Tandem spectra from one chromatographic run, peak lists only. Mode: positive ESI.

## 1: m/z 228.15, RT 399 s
>30%: 55.052	56.048	58.063	72.937	77.037	83.046	91.054	93.065	93.069	102.054	107.047	111.040	111.043	113.962	132.063	141.991	141.994	207.032

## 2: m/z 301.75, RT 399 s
>30%: 86.059	114.053	132.065	146.080	160.059	174.075
5-30%: 56.048	59.048	74.059	88.037	102.054	128.067	128.070	133.067	161.064
<5%: 60.044	100.073	161.067

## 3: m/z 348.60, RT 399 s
>30%: 113.105	113.108	329.092
5-30%: 73.045	113.111	171.049	171.054	171.058	187.052	197.032	271.091	327.075	327.080	329.079	329.107	329.112	330.088	330.093

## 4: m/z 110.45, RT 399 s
>30%: 55.933	56.941	58.064	72.936	75.026	86.059
5-30%: 51.022	57.934	59.069	59.072	59.929	60.985	69.032	71.927	80.049	81.937	97.965	97.968

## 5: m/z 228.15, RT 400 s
>30%: 55.051	55.053	56.048	77.035	79.053	93.065	93.068	102.051	102.054	107.046	107.049	111.040	113.960	113.965	120.053	132.065	137.963	155.066

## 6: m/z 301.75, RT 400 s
>30%: 86.059	114.053	132.063	146.080	160.059	174.073
5-30%: 56.048	56.051	59.048	60.044	74.058	88.038	102.052	128.067	133.069	161.062
<5%: 59.046	161.058

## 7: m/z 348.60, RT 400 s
>30%: 113.106	329.084	329.094	329.104
5-30%: 73.045	171.052	171.056	171.060	182.040	187.050	199.013	271.086	303.021	326.958	327.073	327.078	330.096	330.104

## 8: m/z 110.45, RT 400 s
>30%: 55.934	56.941	58.064	72.936	75.025	86.059
5-30%: 57.934	59.072	60.985	69.033	71.929	80.049	81.936	97.968
<5%: 57.937	59.929	81.940	100.931

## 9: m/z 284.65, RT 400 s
>30%: 132.065	160.059
5-30%: 74.059	86.059	88.036	88.038	114.055
<5%: 60.044

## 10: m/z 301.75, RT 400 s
>30%: 86.059	114.054	132.063	146.080	160.059	174.075
5-30%: 56.049	59.048	60.043	74.059	88.038	102.054	102.057	128.069	133.064	133.067	133.070	161.059

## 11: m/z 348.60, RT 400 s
>30%: 113.105	329.085	329.092	329.097	329.105
5-30%: 171.055	182.040	187.050	196.056	197.036	201.067	266.999	327.073	327.078	327.083	329.080	330.099	347.012

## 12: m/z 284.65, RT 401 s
>30%: 132.065	160.059
5-30%: 60.043	74.059	86.058	88.038	114.054
<5%: 102.052

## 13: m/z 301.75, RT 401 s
>30%: 114.054	132.063	146.080	160.059	174.075
5-30%: 56.049	59.048	59.051	74.059	86.059	88.037	102.055	128.069	133.067	161.062
<5%: 175.075

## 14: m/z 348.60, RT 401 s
>30%: 113.105	113.109	329.090	329.100
5-30%: 73.045	112.098	171.049	171.055	171.062	186.017	187.048	229.062	303.021	327.071	330.091	330.102	347.007	347.017

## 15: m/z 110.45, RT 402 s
>30%: 55.934	56.941	58.064	72.936	75.025	86.059
5-30%: 57.934	59.071	60.984	65.038	69.031	69.033	70.064	71.926	71.929	80.047	81.936	97.967

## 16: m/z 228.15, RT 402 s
>30%: 55.053	56.047	56.049	72.936	72.938	77.038	79.050	79.053	91.054	93.069	102.054	107.047	111.042	113.959	113.963	120.054	132.065	200.867

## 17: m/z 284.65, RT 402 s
>30%: 132.063	160.059
5-30%: 74.059	86.059	88.038	114.052	114.055
<5%: 56.047	60.043	60.045	102.054

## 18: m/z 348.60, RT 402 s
>30%: 113.105	329.084	329.092
5-30%: 70.064	73.044	73.047	112.098	113.109	171.056	171.060	197.030	197.035	215.028	303.028	327.078	330.093	330.103	342.006

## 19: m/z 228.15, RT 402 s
>30%: 55.052	56.048	72.936	77.036	77.038	77.041	79.051	83.050	91.052	93.066	93.070	102.054	107.049	111.040	113.962	132.062	132.065	200.865

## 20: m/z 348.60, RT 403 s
>30%: 113.105	171.060	329.084	329.094	329.102
5-30%: 73.044	73.046	113.109	171.056	215.043	254.869	271.091	303.025	327.075	327.080	328.086	329.109	347.012

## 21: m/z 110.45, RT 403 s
>30%: 55.934	56.941	58.064	72.937	75.025	86.059
5-30%: 57.933	59.072	59.929	60.001	69.033	70.063	71.927	80.048	81.937	97.967
<5%: 60.985	71.930

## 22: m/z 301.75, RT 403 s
>30%: 86.059	114.053	132.063	146.078	160.060	174.071	174.075
5-30%: 56.048	56.051	59.048	74.059	88.038	100.076	102.054	128.067	128.070	133.067	161.060

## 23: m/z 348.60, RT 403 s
>30%: 113.102	113.108	329.089	329.102
5-30%: 112.096	171.053	171.056	195.019	213.030	266.997	271.089	303.026	326.959	327.073	327.078	329.110	330.099	342.014

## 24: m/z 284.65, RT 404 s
>30%: 132.063	160.059
5-30%: 56.047	74.059	86.058	86.060	88.038	102.054	114.053	114.058
<5%: 56.049	60.045	102.056	133.069

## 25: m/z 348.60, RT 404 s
>30%: 113.106	329.087	329.097	329.110	330.096
5-30%: 73.045	112.098	141.009	164.870	171.058	171.062	182.036	187.052	266.992	303.026	327.070	327.080	347.012

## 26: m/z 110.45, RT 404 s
>30%: 55.934	56.941	58.064	72.936	75.025	86.059
5-30%: 53.938	57.935	59.066	59.071	59.929	60.984	60.986	69.032	71.927	81.937	97.967
<5%: 67.055

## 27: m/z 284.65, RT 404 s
>30%: 132.065	160.059
5-30%: 74.059	86.059	88.040	114.053
<5%: 56.049	102.052

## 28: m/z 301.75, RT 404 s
>30%: 86.059	114.055	132.065	146.080	160.059	174.073
5-30%: 56.048	59.048	60.043	74.059	88.037	102.054	128.070	133.062	133.067	161.064
<5%: 175.077

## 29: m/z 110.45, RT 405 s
>30%: 55.934	56.941	58.065	72.936	75.025	86.059
5-30%: 55.938	57.934	57.936	59.071	60.984	65.037	69.032	70.941	71.929	80.048	81.936	97.968

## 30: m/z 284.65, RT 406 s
>30%: 132.063	160.058
5-30%: 60.044	74.059	86.059	88.038	114.052	114.055
<5%: 56.048	74.061	102.052	102.055

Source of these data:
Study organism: Water
Sample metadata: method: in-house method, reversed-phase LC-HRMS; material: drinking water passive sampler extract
